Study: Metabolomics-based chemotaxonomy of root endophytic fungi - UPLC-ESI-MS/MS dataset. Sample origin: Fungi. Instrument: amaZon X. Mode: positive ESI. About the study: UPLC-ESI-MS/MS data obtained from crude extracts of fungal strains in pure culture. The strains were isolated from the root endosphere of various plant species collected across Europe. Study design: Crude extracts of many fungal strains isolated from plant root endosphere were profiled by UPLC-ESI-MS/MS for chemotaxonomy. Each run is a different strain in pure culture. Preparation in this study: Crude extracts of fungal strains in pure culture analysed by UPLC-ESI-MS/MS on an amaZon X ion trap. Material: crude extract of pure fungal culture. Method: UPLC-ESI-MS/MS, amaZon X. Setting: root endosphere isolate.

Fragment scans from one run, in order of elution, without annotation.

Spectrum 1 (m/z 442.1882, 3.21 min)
above 25% of base peak at m/z 424.966,423.963.
below 25% at m/z 425.981,422.964,406.983,405.946,377.974.

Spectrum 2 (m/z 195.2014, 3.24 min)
above 25% of base peak at m/z 176.960,175.876,174.959,149.027,133.084,132.084,116.962,107.114.

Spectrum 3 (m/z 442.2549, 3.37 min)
above 25% of base peak at m/z 426.207,425.112,424.000,423.209,418.915,411.176,407.282,405.302,383.074,379.970,369.992,353.397,295.022,254.100.

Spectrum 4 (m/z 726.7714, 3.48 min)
above 25% of base peak at m/z 707.979,679.949,661.921,636.874,375.003.
below 25% at m/z 709.039,707.166,696.084,688.918,687.178,685.813,682.212,660.627,587.781.

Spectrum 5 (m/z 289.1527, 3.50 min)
above 25% of base peak at m/z 271.010,270.088,269.143,259.076.
below 25% at m/z 260.966,251.135,245.113,243.086,241.222,229.165,224.979,178.974,175.022,151.116.

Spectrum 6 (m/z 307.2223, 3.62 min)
above 25% of base peak at m/z 289.058.
below 25% at m/z 289.983,288.116,286.972,278.103,271.101,263.070,247.023,244.984,219.048,204.950,194.959,169.028,151.008.

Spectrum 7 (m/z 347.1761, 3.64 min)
above 25% of base peak at m/z 330.041,328.962,328.153,327.373,320.092,303.013,232.967.
below 25% at m/z 327.066,315.109,313.017,309.151,304.093,302.147,275.170.

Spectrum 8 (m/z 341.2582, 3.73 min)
above 25% of base peak at m/z 305.019,287.025,269.066,259.070.
below 25% at m/z 323.057,288.068,277.048,270.062,245.032,243.061,241.024,217.006,207.034,205.016.

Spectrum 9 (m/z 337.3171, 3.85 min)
above 25% of base peak at m/z 319.016,301.029,291.018,273.044.
below 25% at m/z 319.991,302.014,292.078,274.011,263.017,260.048,258.995,257.061.

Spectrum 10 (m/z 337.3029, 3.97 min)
above 25% of base peak at m/z 318.998,301.014,291.042,273.041.
below 25% at m/z 320.006,302.027,292.050,274.023,263.007,260.025,259.037,257.046,245.058.

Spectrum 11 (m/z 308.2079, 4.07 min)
above 25% of base peak at m/z 290.086,289.048,193.002.
below 25% at m/z 290.900,277.053,273.030,271.054,266.119,263.041,249.029,246.973,231.040,204.961,111.098.

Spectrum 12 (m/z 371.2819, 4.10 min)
above 25% of base peak at m/z 355.120,354.066,353.003,334.999,327.118.
below 25% at m/z 352.127,337.119,336.043,334.012,297.112,292.961,259.086,242.168,129.042.
